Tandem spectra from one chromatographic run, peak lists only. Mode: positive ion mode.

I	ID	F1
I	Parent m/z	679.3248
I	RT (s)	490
Peak	MZ	abundance %
1	138.995	5
2	141.112	5
3	258.886	5
4	337.103	54
5	338.109	15
6	339.102	6
7	365.056	5
8	365.136	100
9	366.136	25
10	367.148	6
11	386.726	5
12	598.481	5
13	672.987	7
14	677.448	6
$$$$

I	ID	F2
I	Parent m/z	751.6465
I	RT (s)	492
Peak	MZ	abundance %
1	115.115	77
2	117.091	49
3	173.150	68
4	231.192	74
5	295.226	46
6	297.216	54
7	298.755	47
8	429.271	54
9	477.263	49
10	737.639	72
11	748.593	49
12	749.412	98
13	749.479	100
14	749.588	56
$$$$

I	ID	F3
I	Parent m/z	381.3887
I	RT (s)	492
Peak	MZ	abundance %
1	105.070	56
2	129.072	27
3	133.102	45
4	137.131	45
5	145.100	100
6	147.116	58
7	151.148	30
8	157.099	43
9	159.117	66
10	161.129	32
11	255.208	29
12	261.258	59
13	273.256	32
14	301.284	42
$$$$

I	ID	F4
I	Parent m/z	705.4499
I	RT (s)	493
Peak	MZ	abundance %
1	259.203	7
2	283.109	13
3	287.154	7
4	365.134	100
5	366.137	18
6	377.375	7
7	405.288	8
8	559.405	8
9	585.433	49
10	586.443	9
11	587.442	11
12	604.435	9
13	605.455	11
14	703.500	9
$$$$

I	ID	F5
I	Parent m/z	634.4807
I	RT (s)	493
Peak	MZ	abundance %
1	107.975	10
2	157.109	9
3	169.080	8
4	192.945	9
5	214.162	8
6	261.114	9
7	265.172	16
8	410.804	8
9	537.439	27
10	538.434	10
11	554.461	100
12	555.464	45
13	556.474	13
14	559.417	39
$$$$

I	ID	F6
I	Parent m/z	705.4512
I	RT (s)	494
Peak	MZ	abundance %
1	142.936	12
2	239.089	21
3	265.106	11
4	365.135	47
5	405.296	13
6	537.376	11
7	541.400	12
8	585.435	100
9	586.439	54
10	603.444	13
11	604.460	18
12	605.454	14
13	703.493	13
14	703.552	11
$$$$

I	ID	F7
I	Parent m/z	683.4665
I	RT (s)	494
Peak	MZ	abundance %
1	123.081	10
2	214.151	8
3	337.102	12
4	338.108	14
5	339.298	9
6	365.133	18
7	549.820	8
8	559.421	31
9	598.488	12
10	603.443	100
11	604.451	57
12	605.450	14
13	680.474	8
14	681.457	11
$$$$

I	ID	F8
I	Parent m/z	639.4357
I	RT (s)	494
Peak	MZ	abundance %
1	124.078	12
2	160.114	11
3	175.129	10
4	177.112	17
5	252.167	12
6	254.141	11
7	427.282	18
8	485.376	12
9	559.415	100
10	560.419	38
11	628.954	24
12	632.415	12
13	637.467	27
14	637.521	13
$$$$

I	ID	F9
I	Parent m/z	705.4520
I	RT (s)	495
Peak	MZ	abundance %
1	135.045	20
2	195.060	22
3	237.072	30
4	239.084	30
5	365.135	100
6	366.152	20
7	497.384	27
8	585.430	99
9	586.435	35
10	587.441	30
11	604.455	21
12	605.454	27
13	625.487	20
14	681.494	23
$$$$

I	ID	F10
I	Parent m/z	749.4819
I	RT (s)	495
Peak	MZ	abundance %
1	115.074	24
2	115.110	53
3	173.151	37
4	215.086	23
5	231.196	24
6	233.170	34
7	269.713	42
8	298.747	36
9	365.135	23
10	405.325	23
11	629.458	100
12	645.450	22
13	648.472	36
14	649.474	27
$$$$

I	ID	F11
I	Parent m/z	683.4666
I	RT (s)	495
Peak	MZ	abundance %
1	294.123	5
2	337.114	8
3	338.110	9
4	365.133	11
5	366.139	10
6	426.372	5
7	559.413	5
8	593.922	5
9	599.496	6
10	600.502	5
11	603.442	100
12	604.449	36
13	680.460	5
14	681.471	6
$$$$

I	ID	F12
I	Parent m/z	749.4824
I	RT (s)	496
Peak	MZ	abundance %
1	117.092	22
2	173.154	53
3	231.196	46
4	243.178	31
5	269.720	32
6	289.241	25
7	298.740	34
8	327.757	37
9	629.456	100
10	630.459	34
11	631.458	26
12	647.473	24
13	648.470	56
14	743.062	33
$$$$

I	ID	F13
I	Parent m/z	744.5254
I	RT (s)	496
Peak	MZ	abundance %
1	117.092	11
2	173.154	27
3	231.196	34
4	233.171	8
5	289.242	7
6	291.214	16
7	405.313	10
8	451.231	9
9	469.242	7
10	629.462	19
11	647.471	100
12	648.476	50
13	649.466	14
14	742.538	7
$$$$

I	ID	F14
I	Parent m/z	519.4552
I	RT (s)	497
Peak	MZ	abundance %
1	115.111	23
2	117.091	11
3	173.152	31
4	214.155	13
5	231.194	23
6	233.175	14
7	243.174	12
8	251.185	11
9	299.236	12
10	327.758	10
11	510.892	100
12	511.396	49
13	513.367	52
14	513.870	40
$$$$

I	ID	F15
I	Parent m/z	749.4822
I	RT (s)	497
Peak	MZ	abundance %
1	115.112	30
2	173.152	36
3	174.156	20
4	231.193	18
5	298.735	30
6	309.277	21
7	356.785	21
8	405.329	26
9	629.458	100
10	648.475	21
11	743.057	45
12	743.555	44
13	747.490	20
14	747.562	21
$$$$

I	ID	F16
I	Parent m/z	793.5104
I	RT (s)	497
Peak	MZ	abundance %
1	110.112	32
2	159.114	35
3	195.058	36
4	252.208	33
5	269.251	33
6	328.141	33
7	365.137	44
8	395.364	39
9	673.483	100
10	674.489	65
11	675.473	39
12	691.499	56
13	693.502	48
14	791.591	92
$$$$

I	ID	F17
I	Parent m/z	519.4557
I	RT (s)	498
Peak	MZ	abundance %
1	117.090	14
2	173.153	32
3	175.132	12
4	231.197	19
5	233.173	19
6	243.179	10
7	269.720	14
8	301.217	10
9	327.761	9
10	510.890	100
11	511.394	68
12	511.896	32
13	513.369	37
14	513.868	24
$$$$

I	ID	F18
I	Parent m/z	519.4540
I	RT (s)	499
Peak	MZ	abundance %
1	115.111	14
2	117.090	24
3	173.153	53
4	214.155	22
5	231.195	27
6	269.717	20
7	298.738	13
8	311.213	10
9	327.760	10
10	510.894	100
11	511.393	61
12	511.893	17
13	513.366	45
14	513.865	20
$$$$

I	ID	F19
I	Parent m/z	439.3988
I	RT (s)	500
Peak	MZ	abundance %
1	107.083	42
2	121.064	49
3	127.115	46
4	137.128	46
5	149.057	42
6	161.093	49
7	163.074	70
8	217.191	42
9	241.212	100
10	288.166	42
11	301.242	42
12	421.355	47
13	425.835	42
14	430.756	42
$$$$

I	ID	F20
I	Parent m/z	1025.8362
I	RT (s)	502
Peak	MZ	abundance %
1	141.093	24
2	149.119	24
3	175.137	24
4	269.715	24
5	347.274	27
6	481.861	27
7	675.522	35
8	914.894	26
9	974.714	26
10	1017.700	28
11	1020.782	34
12	1021.782	100
13	1022.785	85
14	1023.771	65
$$$$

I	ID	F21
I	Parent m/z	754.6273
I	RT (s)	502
Peak	MZ	abundance %
1	115.110	20
2	117.093	12
3	173.154	30
4	174.159	11
5	233.174	14
6	243.175	13
7	298.738	9
8	743.568	19
9	744.046	10
10	746.044	11
11	751.564	64
12	752.075	100
13	752.571	79
14	753.072	27
$$$$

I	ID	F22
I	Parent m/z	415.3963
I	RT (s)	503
Peak	MZ	abundance %
1	103.051	42
2	119.086	100
3	125.061	36
4	134.106	48
5	151.143	39
6	159.122	77
7	172.972	38
8	173.093	38
9	199.150	38
10	335.293	36
11	363.322	38
12	381.360	38
13	397.346	44
14	413.373	61
$$$$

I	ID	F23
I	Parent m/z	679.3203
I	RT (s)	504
Peak	MZ	abundance %
1	107.084	5
2	199.136	5
3	294.130	4
4	323.085	5
5	331.264	5
6	337.103	43
7	338.110	13
8	365.136	100
9	365.348	5
10	366.141	28
11	535.052	5
12	677.448	4
13	677.483	6
14	677.559	6
$$$$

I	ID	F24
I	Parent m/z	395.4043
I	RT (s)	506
Peak	MZ	abundance %
1	105.072	79
2	115.054	39
3	128.067	48
4	133.096	49
5	145.101	76
6	151.149	34
7	159.117	100
8	195.124	39
9	199.147	34
10	213.159	34
11	275.272	36
12	329.319	43
13	337.108	33
14	377.321	39
$$$$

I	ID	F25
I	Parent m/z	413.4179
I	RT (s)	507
Peak	MZ	abundance %
1	133.101	16
2	145.100	13
3	147.116	15
4	157.102	13
5	159.117	16
6	163.145	12
7	173.135	14
8	191.146	16
9	255.212	15
10	273.222	13
11	297.259	13
12	395.367	100
13	396.372	42
14	411.355	17
$$$$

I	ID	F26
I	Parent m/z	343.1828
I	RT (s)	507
Peak	MZ	abundance %
1	105.033	36
2	163.076	100
3	164.079	14
4	167.097	8
5	200.116	9
6	323.267	7
7	341.265	7
$$$$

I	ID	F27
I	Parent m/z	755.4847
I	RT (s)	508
Peak	MZ	abundance %
1	117.092	6
2	173.153	17
3	243.174	8
4	269.718	7
5	272.194	7
6	289.236	5
7	291.218	6
8	301.210	9
9	365.135	100
10	366.137	36
11	367.140	8
12	745.068	5
13	752.070	6
14	752.584	6
$$$$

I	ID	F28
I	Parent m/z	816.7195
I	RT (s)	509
Peak	MZ	abundance %
1	133.083	100
2	141.108	31
3	177.110	29
4	226.946	33
5	238.153	29
6	253.137	29
7	269.091	29
8	336.265	29
9	385.382	32
10	393.295	32
11	431.280	36
12	799.615	51
13	813.580	33
14	814.634	42
$$$$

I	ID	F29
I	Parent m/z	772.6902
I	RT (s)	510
Peak	MZ	abundance %
1	124.996	44
2	143.089	32
3	177.111	38
4	178.999	31
5	235.171	36
6	322.721	32
7	337.104	45
8	341.352	44
9	755.588	100
10	756.573	41
11	757.500	29
12	758.546	29
13	770.498	46
14	770.622	33
$$$$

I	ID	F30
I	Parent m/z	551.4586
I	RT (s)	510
Peak	MZ	abundance %
1	115.110	35
2	173.153	53
3	233.173	22
4	243.176	26
5	298.738	28
6	539.912	55
7	540.413	79
8	540.917	40
9	542.389	89
10	542.892	48
11	548.423	96
12	548.927	100
13	549.426	56
14	549.932	24
$$$$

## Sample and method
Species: Homo sapiens
Acquired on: maXis
This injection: material: skin swab
Project: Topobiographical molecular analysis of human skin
